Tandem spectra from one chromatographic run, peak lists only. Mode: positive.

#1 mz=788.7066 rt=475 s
125.0005	36
184.0740	999
185.0769	269
770.6591	97
786.1308	59

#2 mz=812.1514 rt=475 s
184.0735	999
626.5817	204
631.6177	173
750.5768	259
787.6638	645
788.6696	589
793.6744	286
809.6470	916
810.6489	774
812.1620	256

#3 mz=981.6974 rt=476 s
184.0735	139
787.6671	999
981.6912	230

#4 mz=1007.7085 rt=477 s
184.0737	127
813.6824	999
1007.7108	224

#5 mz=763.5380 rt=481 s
116.9695	73
184.0732	545
185.0769	99
186.0805	22
195.0361	999

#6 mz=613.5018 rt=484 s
313.2748	417
314.2786	416
339.2905	393
340.2942	474
577.5184	39
578.5209	999
596.5322	102

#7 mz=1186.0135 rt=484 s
591.4947	419
617.5102	999
1186.0107	403

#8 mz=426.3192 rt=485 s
86.0989	26
118.9213	35
162.9479	139
222.0172	41
240.0264	31
240.0341	24
262.2537	113
264.2632	29
417.3137	198
426.3190	999

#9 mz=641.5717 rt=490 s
195.0361	37
339.2886	93
340.2925	223
341.2961	277
342.2995	135
371.0531	22
604.5344	73
605.5367	53
606.5444	999
624.5588	88

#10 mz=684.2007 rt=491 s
207.0312	19
221.0847	43
267.0013	19
281.0536	29
341.0183	149
355.0692	108
400.9848	19
429.0894	248
489.0561	17
684.2006	999

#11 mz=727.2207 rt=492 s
59.0617	108
195.0417	57
253.0941	85
607.0046	197
644.5396	81
667.0197	47
669.4952	612
683.0159	96
709.6035	171
727.2233	999

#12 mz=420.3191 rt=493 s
162.9478	120
222.0235	124
250.2565	57
264.2652	97
294.9604	47
313.0125	35
325.0343	52
403.1508	47
411.3118	216
420.3217	999

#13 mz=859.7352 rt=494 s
184.0738	156
801.6830	999
859.7329	157

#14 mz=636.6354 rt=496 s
59.0632	119
337.2740	130
339.2876	221
550.6257	605
554.4622	682
576.4443	148
601.5203	478
618.6083	122
619.5240	83
636.6405	999

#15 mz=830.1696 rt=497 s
184.0728	401
631.6160	298
649.6283	260
764.5925	207
776.5718	149
811.6804	876
812.6874	186
823.6627	999
824.6618	831
830.1629	423

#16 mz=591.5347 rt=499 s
59.0628	254
60.0650	45
236.2366	33
250.2564	23
251.2569	14
427.0295	14
429.3632	17
533.3469	69
589.6224	15
591.5367	999

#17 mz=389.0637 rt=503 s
116.9685	260
134.9788	35
195.0365	999
371.0554	191
389.0657	69

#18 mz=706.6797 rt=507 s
59.0629	85
184.0748	59
512.4449	82
621.5308	93
629.5518	25
630.6189	33
647.5399	42
648.6143	25
689.6016	34
706.6758	999

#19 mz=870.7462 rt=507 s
184.0735	277
185.0769	48
579.5306	51
632.6262	73
794.6803	157
810.6313	56
810.6538	87
811.5562	58
812.6099	999
853.7122	72

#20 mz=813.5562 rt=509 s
184.0738	999
217.0179	483
264.2682	53
265.2715	30
615.6316	41
619.5253	703
633.6358	103
651.6389	25
795.6880	345
813.5553	306

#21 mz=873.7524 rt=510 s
184.0732	190
815.6958	999
873.7456	121

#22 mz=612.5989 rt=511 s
257.2548	28
264.2687	476
313.2741	441
339.2911	710
457.0031	50
577.5253	999
594.5825	43
594.6050	201
594.6420	43
595.4769	28

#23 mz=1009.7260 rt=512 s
184.0737	115
413.2642	24
815.6965	999
1009.7261	243

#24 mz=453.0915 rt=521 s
59.0638	24
217.0209	322
259.0652	999

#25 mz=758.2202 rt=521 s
184.0726	255
221.0856	40
281.0492	139
299.0579	38
341.0263	42
355.0742	41
415.0366	58
429.0836	97
503.1056	191
758.2188	999

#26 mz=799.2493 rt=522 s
184.0726	40
217.0181	525
393.0388	26
411.0444	999
587.0471	36
605.0733	285
781.0681	28
799.2468	193

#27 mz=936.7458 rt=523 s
184.0742	84
851.7005	65
878.6985	999
936.7474	250

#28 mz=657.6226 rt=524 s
59.0640	357
60.0632	30
310.0515	58
411.3422	67
439.3803	499
440.3817	999
468.4246	149
580.3339	142
592.3839	120
657.6229	426

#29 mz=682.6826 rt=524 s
59.0625	179
264.2659	26
497.2741	18
609.4131	37
619.6198	108
624.6299	39
637.6174	28
637.6425	18
647.5863	75
682.6793	999

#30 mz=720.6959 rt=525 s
59.0627	98
184.0712	41
369.3489	24
579.5378	117
621.6089	14
633.5360	9
660.6274	14
662.6512	24
703.5341	35
720.6888	999

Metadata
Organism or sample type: Homo sapiens
Study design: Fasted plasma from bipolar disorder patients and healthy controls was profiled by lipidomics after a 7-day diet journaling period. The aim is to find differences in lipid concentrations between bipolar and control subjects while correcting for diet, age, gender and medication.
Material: fasted plasma
Method: positive mode QTOF
Clinical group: bipolar disorder (type I)
Data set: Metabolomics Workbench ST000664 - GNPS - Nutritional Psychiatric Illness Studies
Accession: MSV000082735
